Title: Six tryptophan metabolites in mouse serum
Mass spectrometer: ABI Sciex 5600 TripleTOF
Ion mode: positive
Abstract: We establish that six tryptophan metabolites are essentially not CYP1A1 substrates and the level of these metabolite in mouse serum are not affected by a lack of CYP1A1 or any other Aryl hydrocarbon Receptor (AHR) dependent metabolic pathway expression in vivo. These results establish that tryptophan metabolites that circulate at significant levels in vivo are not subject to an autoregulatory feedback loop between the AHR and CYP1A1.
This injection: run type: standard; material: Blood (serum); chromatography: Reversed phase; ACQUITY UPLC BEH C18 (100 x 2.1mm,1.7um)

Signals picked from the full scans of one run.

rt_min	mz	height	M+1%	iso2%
17.14	353.158	1.1e3	-	-
17.18	827.594	1.1e3	-	-
17.18	397.183	9.9e2	-	-
17.18	399.256	4.8e2	-	-
17.22	865.532	1.1e3	-	-
17.22	776.597	8.9e2	-	-
17.27	391.278	1.3e3	-	-
17.27	771.062	1.2e3	-	-
17.27	184.073	1.2e3	-	-
17.27	577.513	1.1e3	-	-
17.27	829.587	1.0e3	-	-
17.27	213.108	6.9e2	-	-
17.27	859.597	5.6e2	-	-
17.27	471.729	5.2e2	-	-
17.31	749.520	1.1e3	-	-
17.31	627.533	8.8e2	-	-
17.31	849.546	8.6e2	-	-
17.31	184.985	6.1e2	-	-
17.31	108.080	4.6e2	-	-
17.35	815.062	1.3e3	-	-
17.35	897.109	1.3e3	-	-
17.35	790.043	1.1e3	-	-
17.35	425.775	1.1e3	-	-
17.35	866.580	7.1e2	-	-
17.40	810.716	1.2e3	-	-
17.40	788.544	1.1e3	-	-
17.40	718.525	8.7e2	-	-
17.40	411.767	8.5e2	-	-
17.40	882.491	7.5e2	-	-
17.44	821.081	1.1e3	-	-
17.44	406.840	5.5e2	-	-
17.44	69.993	4.6e2	-	-
17.48	782.660	1.3e3	-	-
17.48	912.523	1.0e3	-	-
17.48	863.625	8.1e2	-	-
17.48	742.421	7.5e2	-	-
17.48	435.761	7.5e2	-	-
17.48	868.697	6.9e2	-	-
17.53	834.072	1.2e3	-	-
17.53	842.582	1.1e3	-	-
